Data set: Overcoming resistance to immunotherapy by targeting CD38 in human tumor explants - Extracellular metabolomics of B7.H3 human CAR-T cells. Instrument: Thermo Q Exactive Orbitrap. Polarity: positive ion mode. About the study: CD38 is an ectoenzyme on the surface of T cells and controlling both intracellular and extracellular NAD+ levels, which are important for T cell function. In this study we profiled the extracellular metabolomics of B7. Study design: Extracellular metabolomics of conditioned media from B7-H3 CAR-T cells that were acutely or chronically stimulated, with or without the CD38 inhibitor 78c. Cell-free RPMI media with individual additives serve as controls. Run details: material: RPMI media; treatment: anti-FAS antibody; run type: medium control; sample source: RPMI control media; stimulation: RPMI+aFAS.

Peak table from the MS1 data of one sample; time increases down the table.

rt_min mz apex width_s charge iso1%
1.86 377.232 4.0e5 7 - -
1.86 357.205 4.0e5 12 - -
1.86 269.138 3.8e5 6 - -
1.86 330.264 3.8e5 13 - -
1.86 545.344 3.4e5 7 - -
1.86 399.214 3.3e5 9 - -
1.87 137.082 2.4e6 5 - -
1.87 151.098 1.4e6 10 - -
1.87 239.128 1.2e6 8 - -
1.87 154.098 1.0e6 5 - -
1.87 136.087 9.9e5 3 - -
1.87 179.093 9.2e5 5 - -
1.87 163.098 9.1e5 6 - -
1.87 123.067 8.9e5 7 - -
1.87 240.121 7.3e5 10 - -
1.87 238.180 7.2e5 8 - -
1.87 139.098 6.6e5 3 - -
1.87 101.060 5.7e5 9 - -
1.87 269.211 5.5e5 8 - -
1.87 502.279 4.7e5 14 - -
1.87 401.262 4.0e5 8 - -
1.87 320.170 3.5e5 7 - -
1.87 355.063 3.3e5 7 - -
1.87 261.110 3.2e5 7 - -
1.87 188.093 3.1e5 8 - -
1.89 104.107 2.1e6 14 - -
1.89 192.138 1.8e6 8 - -
1.89 353.230 1.3e6 10 - -
1.89 390.072 9.5e5 8 - -
1.89 296.131 6.8e5 7 - -
1.89 267.196 4.6e5 13 - -
1.89 167.107 4.4e5 6 - -
1.89 217.107 3.8e5 5 - -
1.89 221.138 3.6e5 5 - -
1.89 307.188 3.2e5 13 - -
1.91 113.060 1.2e6 8 - -
1.91 313.237 8.2e5 10 - -
1.91 188.128 4.0e5 5 - -
1.91 285.206 3.5e5 12 - -
1.93 494.325 2.9e6 18 - -
1.93 608.386 2.4e6 11 1 29
1.93 331.248 1.5e6 9 - -
1.93 771.293 1.5e6 8 1 47
1.93 295.227 1.3e6 15 1 32
1.93 544.341 1.1e6 10 - -
1.93 571.359 7.3e5 15 - -
1.93 180.066 4.3e5 5 - -
1.95 379.070 1.9e6 17 - -
1.95 652.412 1.8e6 13 - -
1.95 505.212 1.5e6 14 - -
1.95 163.133 8.0e5 7 - -
1.97 160.096 2.8e6 11 - -
1.97 517.331 2.4e6 13 - -
1.97 464.283 1.9e6 10 - -
1.97 251.185 1.6e6 7 - -
1.97 313.098 1.3e6 9 - -
1.97 176.134 1.3e6 13 - -
1.97 211.097 8.1e5 7 - -
1.99 100.021 1.9e6 8 - -
1.99 393.159 1.8e6 11 - -
1.99 76.797 1.8e6 9 - -
1.99 500.305 1.1e6 10 - -
1.99 454.166 9.3e5 8 - -
1.99 482.294 8.3e5 14 - -
1.99 91.736 5.6e5 10 - -
2.01 177.068 2.8e6 11 - -
2.01 669.205 2.7e6 9 1 55
2.01 83.775 2.3e6 10 - -
2.01 217.064 2.2e6 10 - -
2.01 120.081 2.1e6 10 - -
2.01 510.170 1.7e6 10 - -
2.01 210.149 1.6e6 15 - -
2.01 76.909 1.2e6 8 - -
2.01 209.092 8.0e5 18 - -
2.01 115.035 7.4e5 8 - -
2.03 76.798 3.1e6 8 - -
2.03 198.053 2.4e6 11 - -
2.03 130.065 8.5e5 9 - -
2.03 495.328 8.3e5 15 - -
2.03 84.026 7.7e5 10 - -
2.03 70.065 6.6e5 9 - -
2.05 335.273 2.4e6 8 - -
2.05 87.026 1.2e6 10 - -
2.05 521.337 9.8e5 14 - -
2.07 414.301 2.5e6 9 1 37
2.07 371.227 9.6e5 8 - -
2.07 437.236 9.0e5 6 - -
2.09 450.322 2.6e6 11 1 24
2.09 128.053 2.5e6 9 - -
2.09 347.082 1.9e6 7 - -
2.09 393.209 1.7e6 3 - -
2.09 375.098 1.5e6 11 - -
2.09 263.121 1.3e6 10 - -
2.09 497.344 1.1e6 5 - -
2.09 713.168 1.1e6 11 - -
2.09 177.102 7.5e5 31 - -
2.09 467.348 7.0e5 8 - -
2.09 615.230 5.8e5 8 - -
2.09 77.281 3.7e5 6 - -
2.09 84.044 3.3e5 6 - -
2.10 353.048 3.3e6 7 - -
2.10 170.118 2.7e6 16 - -
2.10 432.311 2.5e6 8 1 27
2.10 112.087 2.4e6 11 - -
2.10 73.076 2.2e6 7 - -
2.10 226.180 2.2e6 8 - -
2.10 665.208 1.8e6 6 1 42
2.10 367.175 1.4e6 8 - -
2.10 244.191 1.4e6 8 - -
2.10 137.082 1.3e6 9 - -
2.10 136.076 1.2e6 28 - -
2.10 617.246 1.2e6 5 - -
2.10 366.148 9.3e5 9 - -
2.10 154.098 6.9e5 8 - -
2.12 174.058 2.3e6 11 - -
2.12 98.071 2.0e6 5 - -
2.12 101.071 1.2e6 7 - -
2.12 295.227 8.2e5 6 - -
2.12 349.258 6.9e5 6 - -
2.12 149.082 6.8e5 7 - -
2.12 97.076 6.5e5 10 - -
2.12 117.091 4.9e5 7 - -
2.12 111.081 4.7e5 8 - -
2.12 171.149 4.2e5 7 - -
2.12 163.075 4.2e5 10 - -
2.14 327.201 3.1e6 8 - -
2.14 329.093 2.5e6 21 - -
2.14 253.143 2.4e6 8 - -
2.14 193.144 1.7e6 8 - -
2.14 293.113 1.3e6 7 - -
2.14 151.050 1.2e6 7 - -
2.14 250.155 9.7e5 5 - -
2.14 231.149 7.5e5 18 - -
2.14 211.144 7.1e5 8 - -
2.14 316.248 6.2e5 8 - -
2.14 158.118 5.8e5 13 - -
2.14 313.237 5.4e5 6 - -
2.14 260.113 5.1e5 8 - -
2.14 578.339 5.1e5 5 - -
2.14 152.107 4.8e5 16 - -
2.14 261.106 4.5e5 8 - -
2.14 297.121 4.4e5 13 - -
2.16 135.102 2.2e6 7 - -
2.16 321.090 2.1e6 7 - -
2.16 533.326 1.6e6 8 - -
2.16 280.165 1.1e6 9 - -
2.16 226.071 1.0e6 8 - -
2.16 232.108 1.0e6 9 - -
2.16 267.076 7.3e5 7 - -
2.16 165.113 6.4e5 9 - -
2.16 255.050 6.1e5 5 - -
2.16 267.159 6.0e5 5 - -
2.16 368.095 5.9e5 7 - -
2.16 230.129 5.5e5 8 - -
2.16 155.107 5.4e5 93 - -
2.16 221.092 3.3e5 40 - -
2.16 400.244 3.2e5 33 - -
2.18 339.155 1.3e6 7 - -
2.18 233.124 1.2e6 7 - -
2.18 155.118 9.0e5 7 - -
2.18 212.165 7.3e5 7 - -
2.18 510.319 6.2e5 7 - -
2.18 368.127 5.9e5 5 - -
2.18 255.106 5.7e5 7 - -
2.18 326.198 5.0e5 5 - -
2.18 482.159 4.3e5 6 - -
2.18 161.092 4.1e5 6 - -
2.18 524.218 3.9e5 5 - -
2.18 167.118 3.4e5 13 - -
2.18 230.093 3.3e5 9 - -
2.20 402.233 3.3e6 5 - -
2.20 446.260 2.9e6 5 - -
2.20 299.149 2.5e6 7 1 19
2.20 151.087 2.5e6 9 - -
2.20 325.103 2.4e6 8 1 14
2.20 174.149 2.0e6 7 - -
2.20 135.081 1.9e6 7 - -
2.20 212.101 1.9e6 7 - -
2.20 466.316 1.8e6 5 - -
2.20 490.286 1.7e6 6 - -
2.20 249.124 1.7e6 8 - -
2.20 231.113 1.7e6 9 - -
2.20 305.157 1.6e6 6 - -
2.20 281.095 1.5e6 6 - -
2.20 165.076 1.3e6 7 - -
2.20 237.160 1.1e6 7 - -
2.20 229.155 1.1e6 6 - -
2.20 222.113 9.9e5 9 - -
2.20 321.131 9.5e5 9 - -
2.20 198.113 9.0e5 14 - -
2.20 248.103 7.6e5 18 - -
2.20 302.233 7.6e5 6 - -
2.20 204.102 6.6e5 7 - -
2.20 483.343 6.6e5 5 - -
2.20 297.102 6.5e5 6 - -
2.20 225.123 6.5e5 8 - -
2.20 453.344 6.2e5 8 - -
2.20 220.043 5.9e5 6 - -
2.20 405.141 5.9e5 9 - -
2.20 107.086 5.5e5 6 - -
